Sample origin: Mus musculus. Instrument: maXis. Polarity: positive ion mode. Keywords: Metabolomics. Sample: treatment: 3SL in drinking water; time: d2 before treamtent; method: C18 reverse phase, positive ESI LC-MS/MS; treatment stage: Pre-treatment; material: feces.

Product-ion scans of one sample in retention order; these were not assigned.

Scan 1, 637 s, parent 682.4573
{"mz_values": [115.0734, 117.0894, 375.2334, 433.2704, 460.2986, 467.2996, 505.3310, 563.3737, 663.4469, 667.4257, 667.6769, 678.9453, 679.4538, 682.4574],
 "intensity_values": [2, 3, 1, 2, 1, 2, 1, 2, 2, 1, 1, 2, 2, 100]}

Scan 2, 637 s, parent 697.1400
{"mz_values": [389.2533, 395.2530, 409.2655, 419.2605, 447.2919, 453.2915, 467.3026, 482.8104, 496.3275, 511.3347, 540.3548, 648.4347, 679.4526, 697.1395],
 "intensity_values": [1, 1, 1, 1, 1, 1, 1, 1, 1, 1, 1, 2, 1, 100]}

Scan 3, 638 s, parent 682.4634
{"mz_values": [351.2290, 389.2476, 402.2604, 431.2846, 433.2791, 438.2889, 438.7837, 447.2929, 467.3112, 489.3178, 505.3348, 563.3721, 621.4209, 682.4639],
 "intensity_values": [1, 2, 2, 2, 2, 1, 1, 2, 1, 1, 1, 1, 1, 100]}

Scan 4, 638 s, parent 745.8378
{"mz_values": [275.1513, 424.2634, 437.2793, 496.8307, 511.3401, 555.3637, 648.0946, 696.8112, 697.1337, 697.4695, 697.8093, 698.1406, 744.1565, 745.8370],
 "intensity_values": [2, 2, 2, 2, 2, 2, 2, 5, 7, 9, 4, 3, 2, 100]}

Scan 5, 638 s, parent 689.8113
{"mz_values": [117.0900, 351.2293, 366.2275, 389.2510, 395.2514, 409.2663, 424.2722, 438.2892, 453.2909, 460.2968, 496.3243, 511.3323, 648.1082, 648.4370],
 "intensity_values": [52, 55, 54, 55, 67, 73, 78, 63, 84, 55, 59, 60, 100, 96]}

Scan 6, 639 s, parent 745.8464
{"mz_values": [117.0900, 157.1244, 431.2832, 439.2816, 467.3145, 496.3361, 497.3243, 682.4634, 696.8118, 697.1481, 697.4791, 697.8133, 698.1476, 745.8465],
 "intensity_values": [1, 2, 2, 2, 1, 2, 1, 2, 2, 6, 7, 2, 3, 100]}

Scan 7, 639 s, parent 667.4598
{"mz_values": [186.1269, 438.2913, 438.7954, 447.2995, 467.3177, 503.3184, 505.3322, 525.3550, 563.3762, 621.4318, 648.1127, 648.4461, 648.7791, 667.4612],
 "intensity_values": [3, 2, 3, 3, 3, 2, 3, 2, 4, 3, 7, 8, 9, 100]}

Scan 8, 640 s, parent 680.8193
{"mz_values": [380.2481, 389.2553, 402.2656, 431.2837, 433.2816, 438.2907, 447.2965, 460.3069, 467.3127, 491.3251, 505.3387, 621.4230, 678.4540, 678.9517],
 "intensity_values": [65, 58, 73, 100, 58, 59, 58, 72, 58, 56, 59, 65, 61, 81]}

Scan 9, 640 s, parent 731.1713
{"mz_values": [117.0934, 371.2432, 424.2792, 447.2928, 489.3202, 496.3278, 623.3969, 682.1358, 682.4725, 682.8079, 683.1357, 683.8043, 711.8242, 731.1707],
 "intensity_values": [3, 2, 3, 2, 2, 4, 2, 9, 9, 7, 4, 2, 4, 100]}

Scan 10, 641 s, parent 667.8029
{"mz_values": [175.1346, 331.2125, 380.2557, 389.2602, 409.2723, 409.7732, 438.2976, 447.3007, 448.3098, 467.8186, 505.3469, 621.4332, 648.1187, 667.8035],
 "intensity_values": [2, 2, 2, 2, 2, 2, 1, 3, 1, 2, 3, 2, 4, 100]}

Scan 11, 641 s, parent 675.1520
{"mz_values": [117.0926, 351.2342, 373.2423, 389.2588, 402.2697, 409.2759, 431.2897, 433.2870, 438.2950, 447.3037, 467.3185, 489.3311, 496.3438, 518.8533],
 "intensity_values": [48, 45, 57, 54, 53, 65, 100, 46, 71, 49, 65, 73, 58, 54]}

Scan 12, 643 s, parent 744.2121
{"mz_values": [438.3006, 467.3245, 468.8183, 504.3420, 526.3549, 667.4749, 696.8270, 697.1653, 697.4957, 697.8219, 740.5217, 740.8557, 741.1891, 741.5218],
 "intensity_values": [66, 70, 53, 56, 73, 52, 80, 100, 54, 55, 90, 92, 77, 62]}
